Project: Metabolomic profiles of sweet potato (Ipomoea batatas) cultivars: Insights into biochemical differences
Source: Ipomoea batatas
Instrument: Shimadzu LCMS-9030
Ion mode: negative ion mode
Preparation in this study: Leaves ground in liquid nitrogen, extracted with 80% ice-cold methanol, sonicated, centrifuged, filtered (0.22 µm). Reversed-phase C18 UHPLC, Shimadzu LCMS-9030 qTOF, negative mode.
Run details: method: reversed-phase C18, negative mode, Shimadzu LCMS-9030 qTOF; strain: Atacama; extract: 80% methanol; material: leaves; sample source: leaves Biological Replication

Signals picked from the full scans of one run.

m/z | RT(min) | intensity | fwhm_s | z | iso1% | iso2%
467.1235 | 3.30 | 2.1e3 | 9 | - | - | -
707.8816 | 3.30 | 1.3e3 | 2 | - | - | -
708.0970 | 3.30 | 1.0e3 | 5 | - | - | -
455.0147 | 3.30 | 1.0e3 | 16 | - | - | -
452.0054 | 3.31 | 3.1e3 | 20 | - | - | -
273.0075 | 3.31 | 1.4e3 | 6 | - | - | -
865.2059 | 3.31 | 1.2e3 | 12 | - | - | -
376.0737 | 3.32 | 2.5e3 | 29 | - | - | -
416.0840 | 3.32 | 1.3e3 | 12 | - | - | -
413.0450 | 3.32 | 1.2e3 | 8 | - | - | -
707.3804 | 3.32 | 1.1e3 | 3 | - | - | -
437.0426 | 3.32 | 2.0e3 | 8 | - | - | -
495.9947 | 3.33 | 1.2e3 | 24 | - | - | -
633.1501 | 3.33 | 1.1e3 | 6 | - | - | -
683.1866 | 3.33 | 1.4e3 | 6 | - | - | -
443.0584 | 3.33 | 2.0e3 | 8 | - | - | -
303.0546 | 3.33 | 1.7e3 | 7 | - | - | -
721.1997 | 3.33 | 1.6e3 | 5 | - | - | -
787.1966 | 3.33 | 1.3e3 | 6 | - | - | -
193.0521 | 3.33 | 9.8e2 | 13 | - | - | -
367.1040 | 3.34 | 3.2e3 | 6 | - | - | -
519.9933 | 3.34 | 9.9e2 | 8 | - | - | -
547.1102 | 3.34 | 3.1e3 | 7 | - | - | -
403.1612 | 3.34 | 1.1e3 | 7 | - | - | -
411.0470 | 3.35 | 2.9e3 | 9 | - | - | -
728.1549 | 3.35 | 1.2e3 | 1 | - | - | -
423.0856 | 3.35 | 1.1e3 | 7 | - | - | -
467.1599 | 3.36 | 3.1e3 | 7 | 1 | 28 | -
806.2091 | 3.36 | 9.9e2 | 4 | - | - | -
503.1410 | 3.36 | 1.3e3 | 8 | - | - | -
548.1134 | 3.36 | 1.2e3 | 6 | - | - | -
599.1990 | 3.37 | 3.6e3 | 6 | 1 | 33 | -
580.2342 | 3.37 | 1.3e3 | 4 | - | - | -
887.3204 | 3.37 | 1.2e3 | 4 | 1 | 56 | -
511.1102 | 3.37 | 2.4e3 | 9 | - | - | -
423.0941 | 3.38 | 1.1e3 | 2 | - | - | -
579.2305 | 3.38 | 3.0e3 | 4 | - | - | -
417.1407 | 3.39 | 1.1e3 | 7 | - | - | -
805.2065 | 3.39 | 2.6e3 | 4 | - | - | -
658.1655 | 3.39 | 1.2e3 | 4 | - | - | -
